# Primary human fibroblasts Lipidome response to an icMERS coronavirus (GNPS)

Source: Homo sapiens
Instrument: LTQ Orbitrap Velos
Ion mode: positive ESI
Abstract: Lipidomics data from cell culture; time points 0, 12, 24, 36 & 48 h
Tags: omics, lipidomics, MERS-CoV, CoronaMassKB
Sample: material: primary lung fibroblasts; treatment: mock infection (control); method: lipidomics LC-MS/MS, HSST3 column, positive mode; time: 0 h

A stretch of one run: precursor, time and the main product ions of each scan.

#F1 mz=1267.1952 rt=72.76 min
    m/z (Th)    Rel. Int.
   1267.1886          100
   1249.4064           29
    639.6388           16
    638.6405           15
    664.7678           11
    680.6995           11
    640.7800           10
   1207.4384            9
   1116.8009            9
    603.8917            7

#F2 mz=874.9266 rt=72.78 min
    m/z (Th)    Rel. Int.
    184.0728          100
    185.0770            7
     95.0852            6
    538.5889            6
    575.5002            5
    601.5242            5
    123.1161            5
    109.1012            4
    111.1167            4
    577.5158            3

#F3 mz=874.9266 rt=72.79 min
    m/z (Th)    Rel. Int.
    840.0425          100
    858.0328           38
    857.1671           27
    575.6589           12
    822.0208           12
    601.6373            9
    577.6660            8
    801.0356            6
    839.1375            6
    856.2823            5

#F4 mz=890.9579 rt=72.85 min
    m/z (Th)    Rel. Int.
    874.0087          100
    873.0239           61
    856.1138           49
    838.0037           17
    591.5974           15
    605.7020            9
    606.7751            7
    589.5673            7
    603.5237            7
    577.4730            7

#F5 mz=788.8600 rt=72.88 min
    m/z (Th)    Rel. Int.
    184.0727          100
    788.8544           30
    185.0764            3
    771.8318            3

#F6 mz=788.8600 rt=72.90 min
    m/z (Th)    Rel. Int.
    771.9598          100
    184.0508           63
    770.9525           54
    753.9417           14
    770.1821           11
    520.6385            6
    603.6420            6
    690.9580            5
    758.0200            5
    519.7258            5

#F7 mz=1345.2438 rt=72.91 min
    m/z (Th)    Rel. Int.
    736.8688          100
    734.8124           84
   1327.6669           68
    709.7703           58
    694.7457           45
    708.7841           44
    737.8176           33
    738.7484           31
    710.8046           22
   1326.8704           15

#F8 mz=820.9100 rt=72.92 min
    m/z (Th)    Rel. Int.
    802.2012          100
    563.8685           29
    803.1942           18
    562.8732           11
    591.8826           11
    535.8291           10
    507.7776            9

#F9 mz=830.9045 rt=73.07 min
    m/z (Th)    Rel. Int.
    812.9891          100
    813.9769           84
    795.9908           38
    732.8661           36
    689.6248           15
    772.7981           12
    184.0102           10
    775.0143           10
    574.6888            7
    746.9565            7

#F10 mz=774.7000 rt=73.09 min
    m/z (Th)    Rel. Int.
    756.8921          100
    757.7972           74
    746.0594           60
    756.0054           53
    184.0231           40
    370.4165           35
    746.9950           35
    371.4201           24
    369.3556           24
    744.0179           16

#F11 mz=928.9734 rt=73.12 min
    m/z (Th)    Rel. Int.
    912.0557          100
    911.1074           75
    894.1014           19
    910.4517           13
    627.7260            9
    873.0970            9
    607.6877            7
    869.0073            7
    893.1498            6
    897.2034            6

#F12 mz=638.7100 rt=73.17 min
    m/z (Th)    Rel. Int.
    619.9482          100
    620.9794           10

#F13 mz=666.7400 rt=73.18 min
    m/z (Th)    Rel. Int.
    648.0114          100
    649.0212            5

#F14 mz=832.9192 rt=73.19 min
    m/z (Th)    Rel. Int.
    832.9197          100
    576.6426           19
    814.9081           15
    520.5797           14
    590.6582           12
    184.0726            3
    548.6103            3
    534.5961            3
    296.3297            3
    282.3145            2

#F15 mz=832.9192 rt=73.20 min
    m/z (Th)    Rel. Int.
    816.0083          100
    815.0166           86
    576.7177           17
    520.6493           14
    590.7975           12
    798.0311            9
    355.1017            6
    734.9445            5

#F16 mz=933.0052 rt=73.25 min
    m/z (Th)    Rel. Int.
    916.0404          100
    605.6568           53
    898.1210           52
    633.6836           41
    915.1129           40
    577.6174           30
    659.7479           27
    880.1149           18
    687.7711           17
    631.6844           13

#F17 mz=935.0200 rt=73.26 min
    m/z (Th)    Rel. Int.
    917.1045          100
    900.0452           11
    899.0483           11
    918.0404            9
    661.7037            7
    635.6704            6
    633.6600            6
    916.1781            4
    605.6559            4
    663.7940            3

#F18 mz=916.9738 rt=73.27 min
    m/z (Th)    Rel. Int.
    882.1002          100
    900.0939           31
    899.1158           22
    864.0464           11
    881.4827           10
    843.0737            5
    882.8195            5
    898.1222            4
    594.8044            3
    323.4024            2

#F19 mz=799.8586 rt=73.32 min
    m/z (Th)    Rel. Int.
    781.9486          100
    547.5673           20
    631.7690           16
    668.9648           15
    603.8311           13
    519.6710           12
    715.9974           12
    673.8293           12
    617.7878           12
    660.0010           12

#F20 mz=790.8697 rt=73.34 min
    m/z (Th)    Rel. Int.
    773.8899          100
    772.9126           46
    605.6278           30
    534.6652           17
    592.8099           12
    535.6721            8
    300.3151            6
    772.0154            5
    745.0244            5
    183.9435            4

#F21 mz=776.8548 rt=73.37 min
    m/z (Th)    Rel. Int.
    759.9502          100
    759.0471           35
    300.3386           27
    272.3073           13
    392.4156            5
    296.3458            4
    758.2694            4
    409.3460            4
    731.0505            2

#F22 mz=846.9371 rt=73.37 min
    m/z (Th)    Rel. Int.
    846.9355          100
    590.6598           55
    534.5975           31
    591.6630           23
    828.9260           20
    829.9283           13
    535.6002           11
    296.3309           11
    352.3936            6
    594.6542            5

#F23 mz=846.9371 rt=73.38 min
    m/z (Th)    Rel. Int.
    829.2260          100
    590.9044           62
    534.8420           29
    830.1884           20
    591.8885            8
    562.8608            4
    594.9117            3
    535.8818            3
    576.9104            3

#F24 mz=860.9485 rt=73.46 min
    m/z (Th)    Rel. Int.
    843.9801          100
    843.1888           39
    842.4364           15
    650.8999            7
    604.8058            4
    370.4547            3
    826.0925            3
    824.9574            3
    828.8330            3
    800.8910            3

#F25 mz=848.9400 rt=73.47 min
    m/z (Th)    Rel. Int.
    848.9413          100
    591.6627           11
    829.9285            7
    535.5998            6
    830.9322            4
    592.6658            4
    590.6597            4
    534.5971            2
    536.6036            2
    847.3888            1

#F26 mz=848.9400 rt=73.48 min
    m/z (Th)    Rel. Int.
    830.3608          100
    592.0066           41
    590.9946           18
    535.9089           17
    534.8995           10
    563.9747            2

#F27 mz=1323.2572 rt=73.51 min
    m/z (Th)    Rel. Int.
   1305.4858          100
    695.7512           61
    694.7452           40
   1293.1112           34
    709.8516           33
    762.7411           31
   1263.5696           30
   1306.4939           28
    736.6976           27
    734.9454           24

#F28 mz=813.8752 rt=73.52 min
    m/z (Th)    Rel. Int.
    795.9618          100
    184.0521           17
    757.9563           15
    743.9314           13
    631.7350           13
    673.8612           13
    687.8422           13
    463.4818           12
    589.7081           12
    603.7896           12

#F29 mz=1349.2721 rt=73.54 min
    m/z (Th)    Rel. Int.
   1332.4037          100
    723.8173           41
   1333.3353           34
    737.8014           31
   1334.1722           19
   1331.5006           18
    765.6204           16
   1306.1536           15
    722.7896           15
    739.8972           14

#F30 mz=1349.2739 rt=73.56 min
    m/z (Th)    Rel. Int.
   1331.5474          100
    722.7368           70
    736.7701           37
    709.8013           29
    738.7167           25
    737.8798           25
   1330.7482           23
   1332.3380           22
    765.8506           20
    720.7672           19

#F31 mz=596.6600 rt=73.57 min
    m/z (Th)    Rel. Int.
    358.4401          100
    359.1273            9
    549.7629            6
    578.6373            5
    550.7979            3
    579.5815            3
    577.8547            3

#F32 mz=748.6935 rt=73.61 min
    m/z (Th)    Rel. Int.
    184.0726          100
    385.2749            7
    730.8024            5
    185.0774            4
     97.1008            4
     95.0851            4
    300.3288            4
    167.0225            4
    353.8241            4
    402.3460            3

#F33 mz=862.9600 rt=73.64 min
    m/z (Th)    Rel. Int.
    846.0260          100
    845.2267           46
    844.2144           22
    578.7205            5
    356.4378            5
    606.7349            4
    577.5582            4
    591.7294            4
    827.7745            3
    372.4498            3

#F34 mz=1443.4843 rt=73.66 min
    m/z (Th)    Rel. Int.
    806.8911          100
    807.8699           94
    834.9438           83
   1426.5651           55
    835.8890           54
    862.9075           53
    820.8818           51
    821.8641           43
    818.8306           38
    863.9937           25

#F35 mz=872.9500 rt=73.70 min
    m/z (Th)    Rel. Int.
    856.0336          100
    855.0383           93
    838.0215           32
    774.9698           19
    184.0630           13
    815.1248           10
    836.9963            8
    812.9324            8
    599.6654            7
    575.6996            7

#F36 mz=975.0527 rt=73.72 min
    m/z (Th)    Rel. Int.
    958.1179          100
    940.0728           82
    957.1101           39
    922.2158           15
    561.4493            8
    675.6948            7
    651.7632            5
    701.9026            5
    898.9789            4
    649.8170            4

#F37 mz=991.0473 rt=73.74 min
    m/z (Th)    Rel. Int.
    689.7189          100
    691.7412           85
    717.7725           74
    577.5930           57
    579.5909           47
    605.6290           44
    974.0123           19
    972.9891           10
    663.8466            8
    607.6733            7

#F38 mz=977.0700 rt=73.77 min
    m/z (Th)    Rel. Int.
    959.1621          100
    941.1564           11
    942.1462            9
    677.6989            7
    960.0961            6
    705.7997            6
    703.7653            5
    577.6195            3
    691.8435            3
    563.6066            3

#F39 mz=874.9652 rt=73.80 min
    m/z (Th)    Rel. Int.
    858.0532          100
    857.1191           64
    575.6817           11
    590.7761           11
    618.8004           11
    840.1094           10
    562.7908            8
    601.7021            7
    856.1234            6
    577.7639            5

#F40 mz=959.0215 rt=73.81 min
    m/z (Th)    Rel. Int.
    884.9934          100
    111.1163           97
    109.1011           93
     97.1011           89
    123.1163           83
    941.0202           83
     95.0860           66
    538.5870           60
    631.5657           58
    243.1739           57

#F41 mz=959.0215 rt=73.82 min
    m/z (Th)    Rel. Int.
    924.0905          100
    942.0898           29
    941.1335           17
    906.0664           12
    659.6520            4
    940.1130            3
    631.6088            3
    885.0985            3

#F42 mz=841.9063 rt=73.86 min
    m/z (Th)    Rel. Int.
    823.9777          100
    673.8885           14
    645.7469           12
    561.8018           11
    771.9381           11
    631.8230           11
    617.8098           10
    715.8499           10
    757.9619           10
    603.7892            9

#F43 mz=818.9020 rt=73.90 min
    m/z (Th)    Rel. Int.
    801.9799          100
    801.0266           34
    562.8204            6
    534.6721            4
    773.0697            3
    506.7269            3

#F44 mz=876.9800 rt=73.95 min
    m/z (Th)    Rel. Int.
    876.9722          100
    563.6306           30
    857.9589           27
    619.6934           24
    591.6620           22
    858.9616           17
    562.6277           14
    564.6343           10
    590.6588            9
    620.6965            8

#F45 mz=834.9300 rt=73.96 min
    m/z (Th)    Rel. Int.
    184.0726          100
    356.3875           12
    338.3798            8
    268.2992            7
    133.0847            6
    816.8038            5
     97.1006            4
    816.9182            4
    357.3863            4
    300.3226            4

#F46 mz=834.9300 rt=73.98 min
    m/z (Th)    Rel. Int.
    817.9188          100
    816.8794           83
    680.9301           17
    356.2688           14
    662.9181           12
    789.0730            9
    355.1700            7
    736.8549            7
    535.6162            7
    566.6267            7

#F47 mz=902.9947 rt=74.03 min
    m/z (Th)    Rel. Int.
    886.0450          100
    885.2047           37
    603.6094           21
    884.1396           12
    867.9993            5
    650.7877            5
    845.0521            4
    605.6805            3
    842.9601            3
    601.5959            3

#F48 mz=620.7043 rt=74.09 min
    m/z (Th)    Rel. Int.
    620.9271          100
    620.2297           17

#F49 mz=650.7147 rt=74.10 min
    m/z (Th)    Rel. Int.
    328.3855          100
    412.4835            9
    496.5911            8
    370.4346            6
    329.0560            5
    338.3940            3
    632.7511            3
    300.3330            2

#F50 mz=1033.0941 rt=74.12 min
    m/z (Th)    Rel. Int.
    115.0749          100
    123.1161           87
     95.0854           73
   1015.0178           61
    109.1004           56
    191.1778           54
    192.1230           45
    577.9698           43
    489.5480           39
    310.0088           39

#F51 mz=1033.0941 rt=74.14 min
    m/z (Th)    Rel. Int.
   1015.0796          100
   1016.0352           54
    999.9347           51
    984.0670           30
    733.8180           22
    980.1687           19
    977.0254           16
    968.1827           16
    997.5623           16
    970.3285           14

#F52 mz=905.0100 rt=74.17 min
    m/z (Th)    Rel. Int.
    905.0051          100
    888.0886           51
    887.4700           43
    605.6094           15
    603.5875            8
    886.3315            6
    577.6167            3
    604.5536            3
    549.6910            2
    631.6729            2

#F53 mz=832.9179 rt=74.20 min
    m/z (Th)    Rel. Int.
    815.9894          100
    814.9792           57
    355.1707            8
    772.7850            5
    787.0577            4
    590.8412            3
    184.1831            3
    805.2391            3
    816.7258            3
    576.8073            2

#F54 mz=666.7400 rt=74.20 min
    m/z (Th)    Rel. Int.
    666.7391          100
    353.3967           19
    352.3932           14
    647.7257           12
    648.7286            6
    354.3996            3
    357.3912            2
    356.3883            2

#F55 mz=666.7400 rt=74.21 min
    m/z (Th)    Rel. Int.
    647.9828          100
    648.9575            8

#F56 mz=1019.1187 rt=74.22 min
    m/z (Th)    Rel. Int.
   1001.1882          100
    717.7971           40
    605.6059           35
    719.8831           31
    745.8420           18
   1002.0797           12
    983.2228           11
    691.7741            8
    689.7375            6
    607.7602            6

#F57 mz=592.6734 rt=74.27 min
    m/z (Th)    Rel. Int.
    592.6735          100
    591.6628           29
    592.4284            1
    592.5102            1
    592.4675            1
    592.8606            1
    592.9492            1
    592.9020            1
    592.3821            1
    592.8249            1

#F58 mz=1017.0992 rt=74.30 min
    m/z (Th)    Rel. Int.
    217.1208          100
    999.1058           81
    246.1831           55
    396.3780           46
    507.8429           46
    936.8519           46
    152.9166           46
    180.0431           46
    569.8257           46
    871.6512           44

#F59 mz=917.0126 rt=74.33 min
    m/z (Th)    Rel. Int.
    900.0823          100
    899.2513           53
    881.9414           18
    898.4131           10
    857.0143            7
    631.8723            4
    617.5640            3
    858.1816            3
    576.8256            3
    859.0013            2

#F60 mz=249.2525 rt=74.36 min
    m/z (Th)    Rel. Int.
    132.1379          100
    118.1224           38

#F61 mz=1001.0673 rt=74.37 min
    m/z (Th)    Rel. Int.
    184.0725          100
     97.1014           93
    109.1007           81
    620.6273           68
    123.1165           65
    621.8506           61
    126.0219           61
    165.9094           60
    800.3862           60
    694.4031           60

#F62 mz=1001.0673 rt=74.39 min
    m/z (Th)    Rel. Int.
    966.1886          100
    983.2068           62
    984.2562           31
    927.2004           13
    941.0619           11
    965.2417            7
    948.2604            7
    538.6656            6
    747.3881            3
    676.9203            3

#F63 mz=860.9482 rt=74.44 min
    m/z (Th)    Rel. Int.
    844.0082          100
    843.0156           15
    842.3174            5
    815.0590            3

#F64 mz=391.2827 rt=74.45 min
    m/z (Th)    Rel. Int.
    279.1346          100
    148.9909           95
    113.1020           32
    166.9756           23
    261.0161           19
     71.0962           14
    373.2552            6

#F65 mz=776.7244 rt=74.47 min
    m/z (Th)    Rel. Int.
    184.0727          100
    300.3246           34
    520.5806           24
    272.2941           14
    270.3155           14
    492.5496           13
    282.3142           10
    296.3296           10
    271.3183           10
    268.2982            8

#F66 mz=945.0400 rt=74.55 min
    m/z (Th)    Rel. Int.
    928.1062          100
    927.2623           56
    926.4165           16
    910.1956            9
    676.8530            6
    887.1936            5
    885.2411            5
    909.1510            5
    620.8423            4
    928.8842            3

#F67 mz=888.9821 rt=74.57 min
    m/z (Th)    Rel. Int.
    872.0260          100
    871.0920           42
    870.4642            8
    589.6451            5
    854.0002            4
    590.8459            4
    872.8560            4
    829.0817            3
    591.7806            3
    604.7946            3

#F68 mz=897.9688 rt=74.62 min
    m/z (Th)    Rel. Int.
    880.0383          100
    871.1235           26
    880.9960           17
    687.8431           14
    771.9426           14
    842.1110           13
    814.0052           12
    757.9984           12
    800.1100           12
    673.7999           11

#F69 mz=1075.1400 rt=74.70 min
    m/z (Th)    Rel. Int.
   1027.8857          100
   1057.2545           51
   1058.2518           37
    997.9656           28
   1006.2468           17
   1015.2102           15
   1040.0940           15
   1022.2180           13
   1016.1622           12
   1038.8582           12

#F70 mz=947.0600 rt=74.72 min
    m/z (Th)    Rel. Int.
    930.1655          100
    929.3678           61
    928.2756           13
    850.1143            5
    912.1268            4
    886.9612            4
    645.7177            3
    849.1526            3
    647.8027            3
    891.1748            3

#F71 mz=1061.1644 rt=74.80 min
    m/z (Th)    Rel. Int.
     95.0853          100
    186.1139           96
    246.1845           91
    565.9090           87
    420.7791           85
    529.7236           84
    755.0044           82
    623.1575           77
    206.2173           76
    109.1001           74

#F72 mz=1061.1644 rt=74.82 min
    m/z (Th)    Rel. Int.
   1043.2410          100
   1025.3348           10
   1044.1947            9
   1026.4146            6
   1006.3317            4
   1001.1346            3

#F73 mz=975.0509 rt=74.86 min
    m/z (Th)    Rel. Int.
    958.1385          100
    957.0585           10
    940.2866            5
    922.1541            3

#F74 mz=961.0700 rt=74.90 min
    m/z (Th)    Rel. Int.
    944.0408          100
    943.2101           32
    925.8911           27
    944.9863           12
    605.8205            6
    926.9905            6
    661.7759            5
    900.6935            4
    942.4556            4
    687.8218            4

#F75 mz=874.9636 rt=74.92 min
    m/z (Th)    Rel. Int.
    874.9658          100
    184.0728           16
    856.9550            4
    562.6305            3
    618.6867            2
    590.6591            2
    857.9688            2
    356.3875            1
    111.1161            1
    167.0289            1

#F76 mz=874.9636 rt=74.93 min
    m/z (Th)    Rel. Int.
    858.0664          100
    857.0156           49
    590.8835            8
    562.8990            7
    601.6913            7
    618.8899            6
    577.6695            6
    575.7662            5
    840.1348            5
    619.9139            4

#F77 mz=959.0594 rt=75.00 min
    m/z (Th)    Rel. Int.
    942.1184          100
    941.2258           52
    924.1888           19
    940.4271           11
    899.1516            8
    923.2158            6
    631.6915            5
    901.0493            4
    687.7893            3
    659.7328            2

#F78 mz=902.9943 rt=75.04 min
    m/z (Th)    Rel. Int.
    886.0990          100
    885.1464           51
    590.7975           23
    646.8657           13
    591.7990            9
    603.5785            9
    647.8544            6

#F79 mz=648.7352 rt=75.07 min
    m/z (Th)    Rel. Int.
    648.7355          100
    647.7249           15
    648.5067            1
    648.5417            1
    648.4125            1
    648.9515            1
    649.0010            1

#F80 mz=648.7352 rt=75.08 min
    m/z (Th)    Rel. Int.
    648.9670          100
    648.3040           30

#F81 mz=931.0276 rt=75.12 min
    m/z (Th)    Rel. Int.
    914.1838          100
    913.2333           70
    618.7905           30
    646.8534           17
    619.8481           15
    647.8577            8
    912.5887            5

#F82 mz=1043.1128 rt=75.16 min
    m/z (Th)    Rel. Int.
    184.0729          100
    106.8739           36
    109.1008           36
    850.2200           35
   1025.1365           35
    692.6003           34
     97.1007           34
    111.1169           33
    531.0413           32
    170.8927           32

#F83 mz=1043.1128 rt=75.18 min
    m/z (Th)    Rel. Int.
   1008.3225          100
   1026.1819           66
   1025.1636           62
   1007.7065           21
    687.8160           20
    990.1991           12
    969.1403           11
    715.8580            9
    985.2896            7
    982.3074            4

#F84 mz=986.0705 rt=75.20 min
    m/z (Th)    Rel. Int.
    970.1509          100
    969.3010           43
    968.3033           11
    952.1965           11
    659.7798            7
    929.1632            7
    687.7654            6
    926.9558            6
    951.1436            4
    631.8152            3

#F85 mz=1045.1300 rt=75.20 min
    m/z (Th)    Rel. Int.
    912.3298          100
    184.0725           98
    530.9244           94
    220.9971           92
    393.0831           91
    263.8445           90
    876.9963           87
    528.1468           85
    108.1384           85
    775.5189           84

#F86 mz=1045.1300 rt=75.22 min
    m/z (Th)    Rel. Int.
   1028.2185          100
   1010.2151           26
   1027.1495           17
    992.2429            6
    689.7079            5
    985.0848            5
    971.1683            4
    716.9254            3
   1001.4052            2
    658.6849            2

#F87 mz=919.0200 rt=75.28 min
    m/z (Th)    Rel. Int.
    902.1002          100
    901.1179           78
    900.2103           20
    858.9380           11
    884.0657           10
    562.8236            8
    859.7631            8
    617.4840            7
    647.6788            6
    873.0698            6

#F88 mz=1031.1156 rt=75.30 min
    m/z (Th)    Rel. Int.
   1013.0430          100
    184.0730           87
    665.7266           80
    624.7440           75
    282.3161           70
    264.1456           68
    793.8160           66
    655.7862           65
    224.8632           65
    176.1968           65

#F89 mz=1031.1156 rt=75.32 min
    m/z (Th)    Rel. Int.
   1014.2454          100
   1013.3619           37
   1014.9928           11
    995.1100            7
    971.8098            7
    737.8848            6
    968.2386            5
   1012.6694            5
    981.3324            4
    977.3198            4

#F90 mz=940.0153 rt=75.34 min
    m/z (Th)    Rel. Int.
    922.1775          100
    913.0994           29
    923.0934           16
    631.7002           13
    673.8771           13
    842.1140           12
    921.5056           11
    771.9543           11
    757.9052           11
    786.0385           11

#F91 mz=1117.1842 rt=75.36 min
    m/z (Th)    Rel. Int.
   1099.1830          100
   1071.3857           24
    864.6417           23
    933.2058           17
    902.1089           16
    809.8705           14
   1028.9739           14
   1037.5330           13
    583.7709           12
   1043.0228           11

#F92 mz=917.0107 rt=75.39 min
    m/z (Th)    Rel. Int.
    900.0775          100
    899.2152           32
    898.4395           13
    857.1725            7
    882.0835            6
    883.2283            3
    858.7396            3
    617.7044            2
    615.4680            2
    873.0432            2

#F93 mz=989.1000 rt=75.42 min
    m/z (Th)    Rel. Int.
    989.0896          100
    972.2091           99
    971.2600           41
    633.8085            6
    970.0315            6
    929.0137            5
    954.1700            5
    929.9662            3
    689.8257            3
    253.0376            3

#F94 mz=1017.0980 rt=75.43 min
    m/z (Th)    Rel. Int.
    201.1272          100
    259.2050           91
    999.0237           83
    887.9328           68
    837.7921           65
    306.3505           60
    718.8700           60
    658.2004           59
    925.2213           56
    268.0272           51

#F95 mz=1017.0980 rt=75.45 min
    m/z (Th)    Rel. Int.
   1000.1693          100
    999.1860           16
    981.0875            6
   1000.8413            3
    982.0853            3
    956.8301            3
    717.7480            2
    919.0577            2

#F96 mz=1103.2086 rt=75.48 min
    m/z (Th)    Rel. Int.
   1085.3774          100
   1043.9902           21
    810.9250           17
   1050.4617           16
   1060.1222           16
   1086.3386           16
    443.4609           15
    766.5548           15
   1032.4719           15
    806.7156           13

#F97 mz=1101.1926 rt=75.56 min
    m/z (Th)    Rel. Int.
   1084.2438          100
   1066.3521           69
   1083.2269           65
   1048.2859           31
   1043.2072           15
   1085.2634           11
   1055.5343            9
   1045.3229            7
    919.0459            7
    802.0400            7

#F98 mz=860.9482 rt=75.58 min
    m/z (Th)    Rel. Int.
    860.9501          100
    300.3253           29
    356.3879           16
    296.3304            7
    842.9388            5
    352.3928            4
    282.3148            3
    328.3573            2
    338.3772            2
    184.0729            1

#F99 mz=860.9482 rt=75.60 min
    m/z (Th)    Rel. Int.
    843.0687          100
    300.3596           68
    356.4011           59
    844.0306           38
    296.3345            9
    352.4294            7
    357.3884            5

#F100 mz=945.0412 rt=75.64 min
    m/z (Th)    Rel. Int.
    928.0950          100
    927.2177           27
    926.2778            5
